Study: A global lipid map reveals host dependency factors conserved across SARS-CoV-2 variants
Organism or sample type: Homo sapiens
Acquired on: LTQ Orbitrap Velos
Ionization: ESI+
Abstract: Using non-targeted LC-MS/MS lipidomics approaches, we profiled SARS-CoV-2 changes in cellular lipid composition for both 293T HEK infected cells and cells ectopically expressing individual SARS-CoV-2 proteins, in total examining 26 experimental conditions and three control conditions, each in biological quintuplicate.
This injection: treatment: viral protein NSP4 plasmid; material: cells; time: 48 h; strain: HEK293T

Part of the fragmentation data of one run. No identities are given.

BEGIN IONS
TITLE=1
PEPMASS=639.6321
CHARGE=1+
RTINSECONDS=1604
284.3235 9
311.3247 7
339.2882 4
340.3531 5
411.3277 5
475.3590 4
565.3818 4
579.5115 7
604.5955 10
621.0838 14
621.7052 100
622.6572 7
END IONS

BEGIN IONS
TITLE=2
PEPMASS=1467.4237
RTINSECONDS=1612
571.3732 15
621.5099 10
631.4887 14
863.1260 13
865.5405 9
875.5621 100
877.6284 21
921.4382 15
1165.6923 10
1185.6158 8
1186.7280 22
1213.9464 37
1399.9778 24
1411.7871 12
END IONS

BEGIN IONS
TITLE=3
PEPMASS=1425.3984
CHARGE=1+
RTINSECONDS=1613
417.1595 21
503.0816 6
549.8357 11
575.3550 15
577.4900 18
613.3062 18
849.4536 78
850.6417 23
851.4772 75
852.3960 12
853.3070 18
861.4972 24
865.6333 6
874.8495 11
1373.1538 22
1378.8367 15
1380.8013 26
1408.2605 100
END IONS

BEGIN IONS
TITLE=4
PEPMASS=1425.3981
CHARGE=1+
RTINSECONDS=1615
363.1748 12
367.2242 14
548.6002 13
575.5302 93
576.5618 43
652.6241 16
789.4745 12
832.5396 10
847.3164 18
849.2922 45
850.4382 45
874.6619 14
877.5858 14
950.8759 12
1172.9539 11
1372.1157 34
1407.2931 100
1408.0525 18
END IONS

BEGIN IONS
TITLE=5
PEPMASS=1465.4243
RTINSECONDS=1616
704.5151 23
869.8727 29
873.7041 32
875.5519 37
888.5320 36
901.6326 33
1125.3192 75
1137.2341 35
1223.2155 35
1267.1559 35
1297.7374 24
1360.2673 27
1405.1254 27
1406.2637 87
1435.1927 25
1435.9363 25
1447.1569 100
1448.1205 28
END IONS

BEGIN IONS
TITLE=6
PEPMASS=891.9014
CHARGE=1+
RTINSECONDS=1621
268.3016 6
338.3075 13
341.3546 100
605.6017 73
891.9042 5
END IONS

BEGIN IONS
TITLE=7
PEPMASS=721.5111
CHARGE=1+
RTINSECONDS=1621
106.8731 5
142.9495 6
151.1566 7
184.0744 100
185.0788 21
223.1950 6
262.1743 5
265.9014 5
352.6637 7
361.9719 6
437.2077 17
465.2298 6
493.7590 6
667.0694 5
681.1861 6
END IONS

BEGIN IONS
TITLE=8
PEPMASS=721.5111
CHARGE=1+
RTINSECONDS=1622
184.1204 100
437.3245 48
464.4658 12
465.3123 26
579.4398 9
581.6410 14
595.4031 9
605.7483 9
623.7206 24
639.6437 19
653.1647 15
661.6331 18
663.6183 35
676.7196 10
679.7890 13
702.8856 31
703.7280 74
704.6080 13
END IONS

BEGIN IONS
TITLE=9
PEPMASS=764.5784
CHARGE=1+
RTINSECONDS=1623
493.5300 12
496.9140 15
497.6868 22
507.6133 24
521.4761 20
536.6148 10
621.7560 14
622.9953 19
623.6124 44
663.5261 32
704.6655 36
705.6030 10
706.6711 14
721.4095 15
727.7710 10
745.6115 39
746.7295 100
747.7172 11
END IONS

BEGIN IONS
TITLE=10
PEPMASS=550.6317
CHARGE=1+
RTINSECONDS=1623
549.5247 2
549.6094 1
550.5431 4
550.6323 100
550.6971 1
550.7577 1
550.7836 1
END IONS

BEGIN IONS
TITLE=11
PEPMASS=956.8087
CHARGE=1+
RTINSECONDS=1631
478.4029 36
496.3506 16
589.5740 8
657.5673 40
658.5682 21
700.6193 48
718.6313 100
746.7395 9
773.7927 9
874.6260 9
895.9661 10
896.6775 9
897.9577 9
910.8441 19
920.9694 8
938.4896 15
939.2313 15
939.8730 9
END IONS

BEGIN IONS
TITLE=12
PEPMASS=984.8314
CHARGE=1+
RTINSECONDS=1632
413.3129 21
441.3135 31
478.3650 22
504.4242 21
506.2601 100
702.6982 52
719.5991 58
720.6384 61
732.3464 50
733.6406 42
775.4205 21
800.7504 20
925.8842 22
938.8686 54
941.8415 74
953.8430 24
965.8015 46
966.9427 63
END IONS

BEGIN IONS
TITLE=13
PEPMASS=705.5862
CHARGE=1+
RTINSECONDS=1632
453.4435 100
END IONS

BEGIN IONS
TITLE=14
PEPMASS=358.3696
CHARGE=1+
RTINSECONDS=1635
87.9891 14
89.1010 4
118.0655 5
134.9587 13
143.0521 12
144.8413 5
176.0290 4
228.8470 14
232.9673 7
248.2896 5
283.2864 15
284.2820 25
298.0672 39
300.2112 13
338.9339 36
339.7335 100
341.3216 43
343.9738 7
END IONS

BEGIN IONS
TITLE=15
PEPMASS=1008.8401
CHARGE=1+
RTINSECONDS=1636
504.3631 4
726.7772 6
744.5430 10
823.8025 9
824.7744 7
825.7394 19
948.6332 50
949.7527 100
950.9166 14
990.0774 8
990.8892 6
END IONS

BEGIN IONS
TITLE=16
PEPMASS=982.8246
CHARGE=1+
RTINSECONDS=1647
494.4442 12
504.3358 39
625.8240 14
653.4706 12
698.7309 12
700.5516 38
718.6808 100
731.4490 37
746.5648 50
799.6733 28
810.8492 14
922.2679 25
922.9050 23
923.8019 32
924.8607 51
963.8610 39
964.9328 31
965.7869 27
END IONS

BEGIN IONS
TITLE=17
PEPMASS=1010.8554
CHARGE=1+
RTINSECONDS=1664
504.4140 41
522.4576 10
672.6232 7
728.7159 24
746.6014 100
772.8832 4
827.9284 16
950.0599 9
950.9854 20
951.9070 16
952.8813 19
992.1272 13
992.9844 13
993.7769 5
END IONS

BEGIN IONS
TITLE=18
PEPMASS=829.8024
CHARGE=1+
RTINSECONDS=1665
523.8668 100
570.1939 60
571.0973 79
812.6843 12
END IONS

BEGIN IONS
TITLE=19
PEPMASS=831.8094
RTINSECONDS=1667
95.0861 4
225.2223 7
226.2258 5
272.2978 5
273.3014 5
523.4755 12
524.4781 34
525.4816 33
570.5503 24
571.5540 80
572.5571 100
END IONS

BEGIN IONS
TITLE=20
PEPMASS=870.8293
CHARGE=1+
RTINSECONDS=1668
502.5123 40
538.5973 28
551.5627 71
573.7096 41
603.5610 84
607.8568 31
614.5374 49
725.8184 38
727.6045 29
752.7220 31
772.5780 35
802.6245 100
810.6273 44
827.6735 68
828.9899 41
836.2192 54
851.6511 48
853.8291 100
END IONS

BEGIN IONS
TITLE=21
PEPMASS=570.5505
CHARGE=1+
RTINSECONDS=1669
121.0536 5
123.0415 7
135.0361 11
137.1448 6
149.1743 7
151.0886 5
225.1436 54
254.2679 26
271.3105 7
272.2991 100
299.2021 14
328.3305 15
496.5400 13
570.5546 8
END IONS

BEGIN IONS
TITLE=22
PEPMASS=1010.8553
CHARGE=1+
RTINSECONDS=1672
476.2561 5
504.4453 37
522.3242 8
728.6754 27
746.5903 100
827.8596 14
934.8310 6
951.0482 11
952.5742 14
992.0317 5
1010.8642 36
END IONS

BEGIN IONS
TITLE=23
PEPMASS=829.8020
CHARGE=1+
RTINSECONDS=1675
95.0860 11
109.1016 5
121.1018 5
225.2224 15
226.2247 7
272.2984 7
299.2593 5
523.4758 23
524.4775 38
550.4946 5
551.5012 11
553.5129 5
570.5503 50
571.5538 100
572.4796 7
573.4835 13
574.4817 6
575.4934 5
END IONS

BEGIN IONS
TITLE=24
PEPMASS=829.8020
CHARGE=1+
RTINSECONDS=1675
523.4930 16
524.5144 23
570.6185 54
571.5696 100
572.4627 6
573.4727 6
813.6145 7
END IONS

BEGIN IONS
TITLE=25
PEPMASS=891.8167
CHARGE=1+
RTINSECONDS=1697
268.3011 6
338.3073 15
341.3544 100
605.6013 69
END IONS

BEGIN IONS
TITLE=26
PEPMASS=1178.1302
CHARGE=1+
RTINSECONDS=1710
130.9042 5
131.0156 4
131.1270 1
840.8307 1
1160.1195 1
1178.1312 100
END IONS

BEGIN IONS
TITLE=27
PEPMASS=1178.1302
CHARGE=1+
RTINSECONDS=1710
841.0236 73
842.0412 22
914.1359 15
1160.3483 100
1161.3357 76
1162.3716 23
END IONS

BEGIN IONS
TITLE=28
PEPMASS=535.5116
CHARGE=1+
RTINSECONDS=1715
99.1092 17
113.1448 14
123.0940 26
127.1495 34
135.1157 16
137.0960 17
141.1491 32
149.1056 25
155.1973 39
177.1298 18
183.0993 16
219.2610 19
225.2454 53
237.2425 35
281.2167 100
289.3423 42
295.2552 38
307.3391 73
END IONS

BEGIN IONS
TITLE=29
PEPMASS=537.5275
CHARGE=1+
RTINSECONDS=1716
99.1114 24
113.1353 16
123.0700 11
127.1622 16
141.1266 28
151.1393 7
155.1412 33
169.0270 17
183.1380 11
225.2059 48
239.2104 30
257.3021 12
263.2959 33
281.2448 100
282.3096 8
297.2489 35
299.2992 12
519.7088 21
END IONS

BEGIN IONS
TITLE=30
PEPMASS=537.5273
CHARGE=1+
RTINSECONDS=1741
99.1125 13
113.1302 14
123.1036 9
127.1320 12
137.1496 5
141.0978 22
151.0701 6
169.1364 25
193.2166 4
225.1876 52
239.1351 20
257.2709 10
263.2403 34
281.2241 100
297.2804 47
519.8539 8
END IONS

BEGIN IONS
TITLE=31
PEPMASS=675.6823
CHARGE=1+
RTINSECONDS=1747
305.1602 68
306.2124 100
307.2269 34
369.2685 9
370.3816 5
END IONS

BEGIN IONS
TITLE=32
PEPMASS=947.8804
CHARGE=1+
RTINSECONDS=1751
588.6600 3
610.6669 2
619.7582 4
620.6665 6
632.8297 3
641.7390 3
647.6509 8
648.7263 10
659.7369 9
661.8026 3
664.7643 2
676.0201 2
862.1721 2
863.5385 2
887.7603 16
913.6492 2
930.0807 10
947.8882 100
END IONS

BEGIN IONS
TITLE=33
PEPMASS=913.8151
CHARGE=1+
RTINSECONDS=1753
599.5746 7
600.6036 21
601.5977 18
602.5869 7
603.6724 5
605.6481 4
606.6564 13
607.6396 13
608.6408 5
609.6219 4
627.6633 36
628.6368 99
629.6092 100
630.6199 38
631.6259 32
655.6335 7
656.6570 24
657.6564 24
END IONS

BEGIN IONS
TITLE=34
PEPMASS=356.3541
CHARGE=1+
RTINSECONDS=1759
87.0006 5
264.2148 5
312.2318 12
338.4155 100
356.3584 65
END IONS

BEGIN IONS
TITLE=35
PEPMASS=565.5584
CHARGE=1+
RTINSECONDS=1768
113.1456 19
127.1130 32
137.1187 13
141.0698 32
155.1688 31
169.1755 44
183.1306 29
197.1787 22
225.2362 20
239.2450 27
253.1542 40
257.3139 15
263.2688 19
281.1807 70
291.2395 50
297.2265 50
309.2930 100
325.3759 13
END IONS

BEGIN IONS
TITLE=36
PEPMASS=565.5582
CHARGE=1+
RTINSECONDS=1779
113.1414 11
127.1489 8
155.0928 14
169.1856 14
211.1684 8
239.1898 11
253.1967 20
281.1805 70
282.2761 12
291.3076 30
297.3334 17
299.2581 11
309.2470 100
327.3453 33
483.3656 8
507.4771 10
547.4641 19
548.4135 7
END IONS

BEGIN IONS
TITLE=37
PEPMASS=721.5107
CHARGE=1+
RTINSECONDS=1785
184.0678 100
311.2773 16
397.3217 18
414.9757 13
437.2383 27
451.3945 19
465.3828 14
580.6738 13
595.6039 20
597.7094 19
623.6407 11
636.4703 11
638.8168 14
661.4794 27
663.3827 44
702.8702 17
703.6057 42
704.5927 15
END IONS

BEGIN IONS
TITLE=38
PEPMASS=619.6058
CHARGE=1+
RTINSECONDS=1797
141.0834 27
155.0858 50
169.1755 58
179.1743 28
183.1304 49
197.2054 27
253.1115 42
281.2864 63
289.3362 30
293.2578 36
307.3384 43
309.2311 100
349.4171 28
351.3909 75
363.4125 63
545.5067 27
559.2734 26
601.4803 59
END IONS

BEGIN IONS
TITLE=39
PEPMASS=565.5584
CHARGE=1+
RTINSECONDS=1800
113.0629 8
141.1443 26
155.0631 18
169.1503 23
183.1891 21
197.1574 13
239.2884 14
263.2888 8
281.3078 47
291.2645 33
297.2918 39
299.2813 15
309.3229 100
310.3705 9
325.3735 8
327.3034 17
547.5938 15
548.4338 13
END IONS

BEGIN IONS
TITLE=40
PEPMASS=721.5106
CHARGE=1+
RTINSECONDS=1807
184.0175 100
353.3072 37
437.2712 50
465.2361 31
577.6472 21
597.4523 20
623.5772 20
636.3931 34
638.9666 25
644.6567 24
653.1834 24
661.5648 44
663.3240 40
675.6180 23
678.6450 36
702.6791 25
703.6218 54
704.4731 27
END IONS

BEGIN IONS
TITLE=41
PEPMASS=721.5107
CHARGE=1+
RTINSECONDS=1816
184.1406 100
185.1478 20
338.4160 27
437.1756 70
465.3108 19
547.5861 11
597.6213 11
601.7574 29
605.3848 17
623.5847 15
636.5546 13
639.4807 71
653.1896 22
661.4888 18
663.3260 41
687.6683 15
702.7330 34
703.6311 36
END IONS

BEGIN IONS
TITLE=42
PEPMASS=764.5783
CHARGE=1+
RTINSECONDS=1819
368.8996 12
497.6713 15
567.4429 12
611.2191 12
623.6816 12
663.5364 33
674.8990 12
682.2366 13
696.2681 11
702.9580 10
704.0331 20
705.5703 11
706.4297 23
719.9188 10
728.9791 13
734.1915 10
746.5846 100
747.7167 17
END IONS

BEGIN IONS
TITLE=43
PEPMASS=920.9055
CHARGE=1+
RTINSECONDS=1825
494.4327 27
586.8494 21
591.8497 26
624.7032 16
633.7181 21
639.5754 27
642.4578 15
788.6798 21
793.0143 23
806.8777 28
835.8108 60
837.9738 16
838.9363 24
853.4416 18
860.6622 24
861.5618 34
902.9263 17
903.5469 100
END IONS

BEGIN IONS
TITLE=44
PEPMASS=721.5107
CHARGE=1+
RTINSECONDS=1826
184.0731 68
283.2601 33
348.0702 20
364.3401 24
397.2945 67
416.2332 24
437.1260 93
465.1719 54
493.3689 20
595.1048 20
597.5267 44
603.5828 32
636.5616 23
639.3506 100
661.4680 66
663.5435 60
702.8220 70
703.7004 49
END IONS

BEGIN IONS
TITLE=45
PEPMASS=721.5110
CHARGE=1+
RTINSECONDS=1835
184.0959 81
339.3660 22
437.2402 35
465.3059 69
492.4101 24
494.2789 21
533.3550 37
581.5755 55
595.3528 26
597.6404 27
605.3189 28
636.4106 25
639.1483 80
661.2750 46
663.5355 46
691.3755 20
703.1204 58
703.8224 100
END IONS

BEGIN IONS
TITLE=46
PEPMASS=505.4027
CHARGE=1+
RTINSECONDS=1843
341.0832 64
355.0835 24
361.3354 26
387.2968 32
401.3102 35
411.4909 26
417.4818 27
423.0419 66
431.2280 21
437.2310 76
445.1934 86
446.3058 37
447.3045 95
461.2479 37
470.2925 25
486.5148 46
487.3353 100
488.4865 84
END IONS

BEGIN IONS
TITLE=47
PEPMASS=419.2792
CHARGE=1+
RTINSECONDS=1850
123.1071 6
148.9509 11
191.0610 5
254.1292 5
254.9043 63
268.9933 100
275.1298 10
293.1158 11
301.1946 5
337.1987 16
351.1823 4
356.3952 5
361.3322 9
383.3661 5
400.3283 7
401.3514 13
END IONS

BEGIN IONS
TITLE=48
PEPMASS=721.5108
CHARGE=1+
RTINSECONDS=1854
184.0588 89
185.2013 32
397.3256 32
437.2363 89
465.2811 45
469.1179 19
553.6709 21
576.9406 20
581.3153 57
597.4067 43
623.4586 26
636.4631 32
639.1863 51
653.1683 36
661.0814 23
663.4392 100
687.7122 19
703.5717 50
END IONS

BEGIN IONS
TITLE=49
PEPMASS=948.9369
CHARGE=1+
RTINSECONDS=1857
402.9620 22
565.0679 34
567.5283 28
649.5867 23
696.3160 28
702.4987 24
770.6223 25
788.0594 28
804.8408 70
806.5507 43
865.7966 31
866.4167 22
877.8177 31
881.0308 63
888.8173 100
890.6807 91
930.9437 88
931.6830 98
END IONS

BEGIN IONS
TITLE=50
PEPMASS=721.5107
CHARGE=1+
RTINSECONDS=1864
184.0516 95
364.3283 37
397.3492 61
415.2489 40
437.0293 79
465.4257 60
557.3354 49
571.3129 28
577.4163 30
581.4195 32
636.4586 56
639.3625 100
652.6620 43
661.5810 36
663.4020 67
702.8918 34
703.7368 85
712.6279 29
END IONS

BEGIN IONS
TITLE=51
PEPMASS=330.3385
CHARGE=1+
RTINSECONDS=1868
88.1066 60
175.1508 18
182.1123 17
187.1694 25
198.2354 38
215.1380 26
245.0007 50
248.0945 51
249.0768 54
271.1767 26
274.1564 13
284.2182 17
287.3297 100
288.2901 50
293.8970 33
302.0705 14
311.2974 11
330.3341 72
END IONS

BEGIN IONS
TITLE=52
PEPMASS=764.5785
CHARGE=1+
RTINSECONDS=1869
372.6913 6
458.4653 7
509.4213 8
578.4446 8
600.0375 11
600.9439 8
623.4128 15
663.6208 8
676.8572 8
679.7441 8
682.2762 18
704.5929 7
705.4912 10
706.4667 13
722.6159 7
745.2725 6
746.4805 100
747.4770 9
END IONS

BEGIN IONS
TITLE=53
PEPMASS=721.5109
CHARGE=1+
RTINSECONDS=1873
184.0542 65
397.3182 29
437.1913 57
438.1269 27
465.3457 46
468.4645 26
577.4185 29
581.5475 22
597.5328 33
623.4542 25
636.5294 27
639.3188 88
643.4120 23
645.3314 30
653.3778 100
663.4266 60
703.4044 43
704.4924 50
END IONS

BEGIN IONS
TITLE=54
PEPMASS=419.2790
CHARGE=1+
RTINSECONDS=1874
127.0836 8
148.9975 7
254.9436 77
269.0167 100
275.0973 12
293.0906 8
301.1237 5
336.9222 34
351.0032 13
359.1040 12
361.2928 5
362.6591 6
401.3386 11
END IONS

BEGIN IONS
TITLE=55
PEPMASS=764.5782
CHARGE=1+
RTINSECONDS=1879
185.0837 13
247.2689 11
407.1627 11
531.2228 13
538.4766 20
624.5786 16
662.7249 13
679.3853 41
682.2063 44
683.2103 23
696.4874 13
704.6205 18
705.4170 22
706.5270 17
707.5549 11
745.7925 20
746.6581 100
747.6439 23
END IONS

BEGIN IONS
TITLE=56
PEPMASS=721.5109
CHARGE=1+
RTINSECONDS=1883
184.0615 60
397.3599 28
437.1628 67
438.3602 24
465.3146 44
570.3296 21
580.9023 27
590.3826 23
601.7574 33
639.0782 100
643.2455 23
653.2099 40
660.7398 38
661.5281 48
662.8618 33
663.4880 64
686.5629 21
703.8436 57
END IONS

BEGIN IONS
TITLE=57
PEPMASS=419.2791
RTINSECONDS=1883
127.0569 5
149.1354 5
255.0043 71
269.0808 100
275.0850 11
293.1975 5
337.1865 14
351.0199 4
359.2714 7
363.4417 5
400.9545 5
END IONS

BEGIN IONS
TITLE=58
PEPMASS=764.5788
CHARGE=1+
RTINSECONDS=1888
193.0096 11
233.2899 10
493.3872 16
600.0652 8
614.9145 11
619.1258 10
623.2089 19
628.8120 7
662.5491 7
663.4659 14
680.1179 8
682.5635 7
696.2042 23
704.6126 21
706.5377 22
728.4921 18
745.5946 23
746.6957 100
END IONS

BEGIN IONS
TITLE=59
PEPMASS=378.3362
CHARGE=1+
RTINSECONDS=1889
184.0750 31
220.0649 35
227.1093 25
235.1897 21
243.2730 19
251.2396 30
274.9200 17
279.3181 19
292.2244 27
293.8658 21
298.2755 32
309.9833 15
318.3716 100
319.9623 17
333.0759 14
343.2454 45
359.4102 51
360.3856 62
END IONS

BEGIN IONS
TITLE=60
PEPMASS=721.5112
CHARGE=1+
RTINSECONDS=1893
184.0858 45
338.3603 25
351.2976 24
397.3405 24
437.3004 76
571.3123 48
581.4332 51
597.5618 29
639.2535 100
653.2462 34
661.3749 58
663.5067 74
677.3097 29
691.9907 24
702.7071 23
703.6054 74
704.5798 38
712.5993 36
END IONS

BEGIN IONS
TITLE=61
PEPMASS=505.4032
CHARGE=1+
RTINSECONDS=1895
203.0109 11
236.9624 9
331.1270 10
335.3212 18
355.2028 14
387.1255 10
415.4576 13
420.4671 29
423.0670 37
424.0703 10
437.1414 35
438.3853 10
445.0906 55
447.1247 28
462.2070 14
487.3871 80
488.2947 100
497.0356 18
END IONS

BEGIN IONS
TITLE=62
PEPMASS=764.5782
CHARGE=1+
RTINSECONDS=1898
400.2665 12
614.9369 10
623.5941 40
663.4568 15
679.5616 10
682.3449 21
683.1022 19
696.2028 11
697.1508 13
701.7123 16
704.7397 15
705.5639 25
706.6334 19
721.3892 15
728.6566 15
745.6360 29
746.6332 100
747.6194 14
END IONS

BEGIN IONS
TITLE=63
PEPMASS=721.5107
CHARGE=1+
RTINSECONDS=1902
184.0512 65
185.1411 19
397.3851 25
437.4143 100
493.4777 24
547.6393 20
557.2579 22
575.7657 19
580.8834 19
585.3680 19
595.7912 35
635.4911 23
639.3552 64
653.3147 50
661.7274 23
662.7440 27
663.6469 47
703.5768 57
END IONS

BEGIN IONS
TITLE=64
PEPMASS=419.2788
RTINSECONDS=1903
85.0995 8
127.0337 8
149.0280 10
254.9447 81
265.3130 7
268.9471 100
275.2278 6
293.1259 9
301.2698 5
337.1624 24
345.1990 4
351.1199 11
359.3096 8
361.0580 13
363.2126 5
401.3722 5
END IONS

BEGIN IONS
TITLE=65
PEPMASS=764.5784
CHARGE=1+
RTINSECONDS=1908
184.0794 13
539.5716 8
614.1845 12
623.4261 14
624.5714 11
628.0932 8
663.3324 27
679.4272 27
682.5077 27
695.7163 17
696.7711 24
704.3603 22
705.4612 10
707.0187 11
720.6954 17
745.8845 30
746.6215 100
747.4509 34
END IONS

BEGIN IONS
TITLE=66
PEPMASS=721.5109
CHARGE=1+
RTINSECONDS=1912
184.0068 41
289.2833 15
397.3524 25
437.2208 25
438.3381 13
450.7561 11
465.3468 38
493.2932 16
574.6285 13
581.2684 24
623.5840 13
636.3347 24
639.3416 100
653.7275 18
663.4121 36
676.7970 12
703.7421 28
704.8251 11
END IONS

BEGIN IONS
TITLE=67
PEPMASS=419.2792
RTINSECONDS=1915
149.0160 5
187.0427 4
254.9734 84
268.9838 100
269.8098 5
275.1489 5
293.0566 10
336.8897 27
351.0816 19
359.2327 6
401.2855 15
END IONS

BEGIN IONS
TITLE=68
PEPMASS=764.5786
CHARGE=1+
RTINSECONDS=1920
464.8651 18
487.2748 20
598.4251 18
614.0389 23
614.9830 32
640.5349 21
663.4988 48
679.3175 42
682.4389 19
683.2341 31
696.3403 39
697.2012 24
704.3991 57
705.5388 33
706.4086 76
745.8339 41
746.6212 100
747.6123 48
END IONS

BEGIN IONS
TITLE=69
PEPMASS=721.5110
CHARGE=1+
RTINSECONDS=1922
184.0721 85
397.3644 26
437.2363 65
533.5037 16
554.2723 18
574.4255 15
581.3455 31
597.5652 29
623.6210 15
638.3216 16
639.2147 68
653.0888 70
654.0499 21
660.8145 27
661.6376 18
663.4034 100
703.6289 39
704.3678 17
END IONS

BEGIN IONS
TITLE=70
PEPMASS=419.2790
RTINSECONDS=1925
127.0521 8
149.0648 5
254.3056 5
254.9739 76
268.9320 100
275.1075 8
293.1355 5
337.1699 16
359.1839 7
361.2629 6
401.3377 9
END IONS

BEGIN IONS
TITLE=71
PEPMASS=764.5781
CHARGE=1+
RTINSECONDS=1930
526.2043 12
614.4873 9
615.1274 14
623.7365 14
628.6456 13
663.6696 13
679.7321 19
682.0777 31
696.0462 23
696.7453 22
704.3498 30
706.2730 52
729.7105 13
743.4678 10
745.5096 21
746.6359 100
747.4626 39
757.1110 14
END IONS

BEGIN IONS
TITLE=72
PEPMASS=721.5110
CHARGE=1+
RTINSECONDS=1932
184.0910 47
397.2423 46
437.2512 74
465.3395 28
517.5269 18
553.4984 22
579.3325 22
597.6566 18
617.3648 14
623.5905 24
636.3783 61
639.3477 100
641.4753 16
653.2048 18
661.5704 33
663.5289 55
703.7805 47
709.1132 16
END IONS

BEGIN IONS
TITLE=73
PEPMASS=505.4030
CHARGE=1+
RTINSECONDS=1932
253.0070 14
329.3503 13
341.0137 15
355.2758 16
362.3174 19
371.2710 13
423.2934 100
424.1598 31
431.4710 19
437.2423 75
445.0913 41
446.1909 45
447.1831 34
461.3413 15
469.3801 15
486.5495 20
487.4444 56
488.3967 46
END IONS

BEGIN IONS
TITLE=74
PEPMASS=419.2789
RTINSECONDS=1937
148.9989 9
254.9317 88
269.0041 100
275.2110 8
336.3988 5
337.1616 16
351.0464 5
361.3088 5
401.4692 9
END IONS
